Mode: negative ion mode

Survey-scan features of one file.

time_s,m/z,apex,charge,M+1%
1022,899.693,9.4e1,-,-
1022,1161.865,8.6e1,-,-
1022,998.812,8.2e1,-,-
1023,981.585,2.4e3,1,55
1023,115.918,5.3e2,-,-
1023,935.582,4.9e2,1,54
1023,916.696,3.3e2,-,-
1023,697.503,2.8e2,-,-
1023,1147.858,2.7e2,1,89
1023,815.601,2.1e2,1,67
1023,873.679,2.1e2,1,71
1023,684.512,2.0e2,1,44
1023,1089.837,1.9e2,-,-
1023,799.598,1.7e2,-,-
1023,979.773,1.3e2,1,78
1023,929.706,1.3e2,-,-
1023,670.516,1.3e2,-,-
1023,1093.847,9.3e1,-,-
1023,495.349,8.7e1,-,-
1023,943.713,8.0e1,-,-
1023,466.339,1.9e3,1,26
1023,1121.858,3.4e2,1,53
1023,585.365,3.2e2,-,-
1023,1091.846,2.3e2,-,-
1023,1049.581,2.1e2,1,58
1023,998.577,2.0e2,1,58
1023,888.691,1.2e2,1,55
1023,999.798,1.1e2,1,82
1023,565.270,8.8e1,-,-
1023,971.555,8.5e1,-,-
1023,832.606,8.1e1,-,-
1023,972.544,8.0e1,1,95
1024,1401.947,1.3e2,-,-
1025,479.318,1.6e3,1,37
1026,909.532,3.3e2,1,54
1026,829.470,1.4e2,-,-
1026,859.597,1.2e2,1,63
1026,869.497,2.3e2,1,54
1026,875.473,1.6e2,1,48
1026,980.791,8.1e1,-,-
1027,699.509,4.3e2,1,47
1027,627.464,1.0e2,-,-
1027,911.524,8.6e1,-,-
1029,698.521,2.6e2,-,-
1029,910.742,9.5e1,-,-
1030,805.625,9.6e1,-,-
1031,571.384,1.9e2,-,-
1031,1090.840,1.7e2,-,-
1031,923.723,9.6e1,1,66
1031,1120.856,4.6e2,-,-
1031,684.511,1.6e2,-,-
1031,909.735,1.4e2,-,-
1031,983.788,1.2e2,-,-
1031,929.695,1.1e2,-,-
1031,1093.843,1.0e2,-,-
1031,1103.848,8.6e1,-,-
1031,965.791,8.5e1,-,-
1031,860.606,8.5e1,-,-
1032,481.336,3.2e2,1,38
1032,951.782,1.4e2,1,62
1032,1108.859,1.0e2,-,-
1032,1123.847,9.1e1,-,-
1032,984.776,8.7e1,-,-
1032,451.352,2.0e3,-,-
1032,452.363,7.5e2,-,-
1032,599.389,1.2e2,-,-
1033,1148.869,1.5e2,-,-
1033,685.506,9.0e1,-,-
1033,984.794,8.4e1,-,-
1033,557.399,9.3e1,-,-
1034,899.668,9.1e1,-,-
1036,479.345,6.1e2,1,34
1037,1077.795,1.1e2,-,-
1038,669.525,2.7e3,1,51
1038,769.453,9.9e1,1,51
1038,703.485,8.7e1,-,-
1039,1122.870,1.4e2,-,-
1039,134.898,8.4e1,-,-
1039,986.819,8.0e1,-,-
1039,952.793,8.0e1,-,-
1041,527.451,2.1e2,1,50
1043,829.619,1.0e2,1,72
1044,685.511,9.2e1,-,-
1044,888.686,8.8e1,-,-
1044,763.590,8.4e1,-,-
1044,983.798,1.3e2,-,-
1044,1108.866,1.1e2,-,-
1044,805.633,9.5e1,1,64
1045,1092.849,1.4e2,-,-
1045,1131.849,8.5e1,1,74
1046,697.518,6.9e2,1,48
1046,1077.804,1.6e2,-,-
1046,641.493,1.5e2,1,47
1046,998.819,1.2e2,-,-
1046,859.633,9.5e1,1,61
1046,1137.877,8.2e1,-,-
1047,793.516,1.4e3,1,48
1047,721.462,1.8e2,1,45
1047,679.412,1.4e2,-,-
1047,845.626,1.0e2,1,71
1047,687.396,1.0e2,-,-
1047,783.482,8.5e1,1,55
1047,845.614,1.1e2,1,70
1047,1033.778,8.0e1,1,75
1048,899.687,9.2e1,-,-
1049,1078.810,9.7e1,-,-
1049,112.988,1.5e2,-,-
1050,667.415,2.5e2,1,41
1050,836.529,1.8e2,1,48
1050,819.530,5.3e3,1,47
1050,747.473,1.1e3,1,43
1050,707.440,7.4e2,1,43
1050,713.418,5.6e2,1,44
1050,773.526,3.1e2,-,-
1050,667.407,2.5e2,-,-
1050,809.504,1.7e2,-,-
1050,810.492,1.2e2,1,76
1050,709.459,1.0e2,-,-
1051,684.508,1.5e2,-,-
1051,1179.850,8.5e1,-,-
1052,979.769,1.2e2,-,-
1052,466.363,1.9e2,-,-
1053,465.352,5.5e2,-,-
1054,900.677,9.0e1,-,-
1055,1103.845,9.1e1,-,-
1056,114.939,2.6e2,-,-
1056,1092.855,1.4e2,-,-
1056,205.872,1.4e2,-,-
1056,799.592,1.2e2,-,-
1056,730.558,9.3e1,-,-
1056,984.790,1.0e2,-,-
1057,203.875,1.1e2,-,-
1058,669.496,1.8e3,1,50
1058,451.339,2.2e2,-,-
1058,805.620,1.1e2,-,-
1058,979.778,1.4e2,-,-
1058,965.792,9.4e1,-,-
1058,769.414,8.3e1,-,-
1059,1105.859,7.0e2,-,-
1059,997.807,2.3e2,1,72
1059,1049.796,2.1e2,-,-
1059,923.720,9.3e1,-,-
1059,685.520,4.6e2,1,50
1059,1107.864,2.6e2,1,42
1059,1122.851,1.4e2,-,-
1059,713.524,9.9e1,-,-
1059,909.732,9.8e1,-,-
1060,1122.863,1.4e2,-,-
1060,1093.840,9.8e1,-,-
1060,1063.794,2.6e2,1,80
1060,684.514,1.9e2,-,-
1060,980.783,1.0e2,-,-
1060,943.722,9.1e1,1,79
1060,965.782,8.2e1,-,-
1061,986.803,1.0e2,-,-
1061,529.429,8.2e2,1,43
1061,885.682,6.3e2,1,62
1061,951.779,1.5e2,1,68
1061,1103.853,8.4e1,-,-
1062,1119.852,5.8e2,-,-
1062,1106.863,5.5e2,-,-
1062,915.681,5.4e2,1,69
1062,1121.861,3.0e2,-,-
1062,1092.848,1.9e2,-,-
1062,1000.799,9.1e1,-,-
1062,613.438,1.9e2,-,-
1062,1051.791,9.8e1,-,-
1062,805.630,9.2e1,-,-
1063,1078.819,9.5e1,-,-
1063,1117.844,8.6e1,-,-
1063,647.416,1.1e2,-,-
1064,887.680,3.9e2,1,55
1064,1050.802,1.7e2,-,-
1064,720.486,1.1e2,-,-
1064,629.454,8.6e1,1,47
1065,697.485,3.9e3,1,48
1065,798.416,1.3e2,-,-
1065,900.677,1.2e2,-,-
1065,797.417,2.3e2,1,61
1065,719.473,2.1e2,1,51
1065,859.607,1.0e2,-,-
1065,466.355,8.4e1,-,-
1065,986.799,8.3e1,-,-
1065,845.632,8.3e1,-,-
1066,903.700,1.6e2,-,-
1066,1108.856,1.1e2,-,-
1066,1136.869,2.3e2,1,46
1066,1049.804,2.1e2,-,-
1066,998.806,1.6e2,-,-
1067,613.431,3.8e2,1,43
1067,999.804,1.6e2,-,-
1067,951.785,1.3e2,-,-
1067,655.510,1.2e2,-,-
1067,1131.856,8.2e1,-,-
1067,871.668,3.7e2,-,-
1067,899.674,1.7e2,-,-
1068,873.673,1.5e2,-,-
1069,190.930,7.5e2,-,-
1069,769.606,2.3e2,-,-
1069,615.710,2.3e2,-,-
